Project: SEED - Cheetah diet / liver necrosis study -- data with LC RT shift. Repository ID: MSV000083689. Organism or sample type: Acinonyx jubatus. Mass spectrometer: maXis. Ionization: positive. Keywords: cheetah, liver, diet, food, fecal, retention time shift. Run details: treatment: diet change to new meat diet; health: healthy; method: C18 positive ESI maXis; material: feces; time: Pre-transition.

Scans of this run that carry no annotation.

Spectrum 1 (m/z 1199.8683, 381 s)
#ProductMz	Intensity
413.2670	305
414.2710	84
415.2828	999
416.2865	260
417.2898	39
433.2938	126
434.2970	34
807.5753	166
808.5787	93
809.5796	27

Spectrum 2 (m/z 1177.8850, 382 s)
#ProductMz	Intensity
339.2690	62
355.2643	46
357.2798	999
358.2830	275
359.2860	33
373.2745	65
375.2898	158
376.2931	43
783.5773	29
785.5930	94
786.5966	48

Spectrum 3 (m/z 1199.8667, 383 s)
#ProductMz	Intensity
413.2672	999
414.2707	297
415.2820	611
416.2861	154
433.2927	80
434.2977	20
805.5579	26
807.5740	83
808.5787	43

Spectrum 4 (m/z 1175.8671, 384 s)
#ProductMz	Intensity
339.2645	56
355.2635	186
357.2799	999
358.2858	227
373.2756	251
375.2897	126
413.2644	91
447.2329	43
783.5741	93
784.5801	72

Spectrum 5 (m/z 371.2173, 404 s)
#ProductMz	Intensity
133.1011	32
142.0091	58
178.8849	32
188.9141	36
264.9834	85
282.2782	67
291.9984	144
293.0010	133
293.9942	59
327.9719	999
328.9805	53
329.9707	623
330.9749	84
331.9680	113

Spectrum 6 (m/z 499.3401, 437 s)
#ProductMz	Intensity
397.2437	433
398.2387	98
415.2518	864
416.2550	91
433.2625	798
434.2708	130
451.2730	999
452.2735	184
469.2892	55
497.3207	53
497.3591	65
499.3382	801

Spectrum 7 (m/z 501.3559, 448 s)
#ProductMz	Intensity
499.3404	123
501.3552	999

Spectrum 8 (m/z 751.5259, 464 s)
#ProductMz	Intensity
165.0904	22
590.4208	999
591.4244	500
592.4362	193
593.4358	72
594.4365	29
608.4289	346
609.4363	109
610.4418	85
626.4434	75
627.4425	37
715.5132	160
716.5166	26
717.5175	27

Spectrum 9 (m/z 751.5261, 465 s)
#ProductMz	Intensity
590.4214	999
591.4243	437
592.4324	259
593.4391	72
608.4335	207
609.4366	143
610.4431	62
611.4441	20
626.4368	66
627.4404	24
715.5041	103
716.5054	67

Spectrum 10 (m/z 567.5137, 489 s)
#ProductMz	Intensity
117.0387	66
123.1192	50
184.8889	87
315.2312	67
331.3072	54
549.5069	307
550.5096	140
564.6014	63
567.5171	999

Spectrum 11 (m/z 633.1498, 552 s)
#ProductMz	Intensity
223.0634	52
225.0600	29
255.1191	25
287.0055	37
299.0758	26
300.0611	26
343.0147	35
355.0690	52
356.0779	34
357.0691	115
358.0677	24
361.0212	28
373.0967	27
633.1507	999

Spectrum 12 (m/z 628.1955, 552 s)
#ProductMz	Intensity
223.0641	742
224.0651	148
225.0435	242
267.0013	125
281.0535	219
285.0097	405
299.0609	447
341.0191	138
355.0688	999
356.0716	342
357.0673	214
359.0270	197
371.1025	261
430.0896	131

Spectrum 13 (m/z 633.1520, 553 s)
#ProductMz	Intensity
111.0470	34
123.0444	32
223.0656	72
224.0678	38
225.0408	31
225.0601	34
227.0405	34
282.0451	29
283.0546	38
299.0712	59
355.0696	51
356.0746	62
357.0637	88
633.1500	999

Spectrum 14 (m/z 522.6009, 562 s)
#ProductMz	Intensity
184.8921	61
270.3267	54
282.1057	64
522.5970	999

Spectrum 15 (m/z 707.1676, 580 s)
#ProductMz	Intensity
137.0559	19
184.8875	21
225.0613	19
281.0544	20
287.0044	20
299.0663	34
300.0631	36
355.0710	35
356.0687	31
357.0701	39
358.0724	29
431.0946	28
707.1689	999

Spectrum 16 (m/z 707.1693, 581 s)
#ProductMz	Intensity
184.8905	21
223.0650	25
225.0618	24
299.0714	29
300.0663	26
355.0714	63
356.0677	37
357.0652	72
359.0244	22
360.0303	27
371.1012	21
373.0921	29
431.0977	29
707.1696	999

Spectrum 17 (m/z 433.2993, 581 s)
#ProductMz	Intensity
164.9861	440
165.9865	149
179.0008	999
180.9815	342
194.9966	650
197.0115	385
198.9931	153
210.9927	196
213.0043	302
214.9858	217
229.0008	375
247.0083	146
249.0754	182
267.0906	165

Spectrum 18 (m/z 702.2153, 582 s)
#ProductMz	Intensity
149.0439	144
167.0536	134
223.0632	368
225.0454	139
281.0531	312
285.0082	452
299.0619	344
342.0171	121
355.0696	999
356.0703	412
357.0710	194
359.0280	241
371.1034	191
429.0896	259

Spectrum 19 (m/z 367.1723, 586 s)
#ProductMz	Intensity
123.0413	999
165.0513	450
184.8888	573
237.1078	789

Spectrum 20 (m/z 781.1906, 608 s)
#ProductMz	Intensity
149.0451	35
223.0629	40
299.0630	58
355.0699	164
356.0724	108
357.0657	104
359.0206	58
360.0277	35
361.0293	64
371.0988	38
372.0980	54
373.0993	43
430.0935	42
781.1873	999

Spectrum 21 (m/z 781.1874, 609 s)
#ProductMz	Intensity
223.0616	71
225.0565	46
281.0515	56
299.0643	102
301.0584	62
341.0173	53
355.0718	135
356.0699	90
357.0704	171
358.0644	52
359.0296	68
372.0995	60
373.0997	58
781.1870	999

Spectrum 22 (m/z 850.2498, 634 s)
#ProductMz	Intensity
223.0647	241
281.0507	167
285.0093	158
299.0623	326
341.0190	169
355.0708	999
356.0700	346
357.0693	210
359.0301	321
371.1000	336
372.1034	139
429.0891	231
430.0891	145
445.1223	140

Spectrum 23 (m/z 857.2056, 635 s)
#ProductMz	Intensity
149.0476	110
285.0111	72
299.0687	70
301.0659	92
355.0689	170
356.0714	197
357.0669	262
358.0691	123
359.0647	79
361.0279	101
375.0946	81
855.0895	76
855.2090	999
857.2100	830

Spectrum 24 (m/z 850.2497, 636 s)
#ProductMz	Intensity
223.0645	289
281.0517	168
299.0630	368
341.0169	177
355.0698	999
356.0708	321
357.0698	162
359.0282	292
360.0266	110
371.0980	322
372.1004	137
429.0870	211
430.0876	121
445.1160	166

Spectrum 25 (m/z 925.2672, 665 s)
#ProductMz	Intensity
223.0624	200
281.0515	181
285.0108	187
297.0842	154
299.0616	223
341.0172	147
355.0712	999
356.0715	458
357.0694	183
359.0281	250
371.1021	260
373.0940	180
429.0881	287
922.0104	280

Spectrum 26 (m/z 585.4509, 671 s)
#ProductMz	Intensity
80.9500	46
137.0576	75
181.0890	46
194.0879	39
197.0778	40
205.0796	38
249.1086	40
256.1234	46
279.1127	46
529.3817	39
582.2886	46
582.3809	90
583.2996	36
585.4500	999

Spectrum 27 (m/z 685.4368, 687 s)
#ProductMz	Intensity
685.4364	999

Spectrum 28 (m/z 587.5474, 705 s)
#ProductMz	Intensity
80.9496	57
115.9631	89
123.0422	94
197.0797	105
209.0824	55
237.1078	109
267.1154	53
587.5507	999

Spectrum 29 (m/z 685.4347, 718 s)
#ProductMz	Intensity
209.0761	45
226.9487	53
237.1074	49
683.3646	53
683.4355	46
685.4351	999
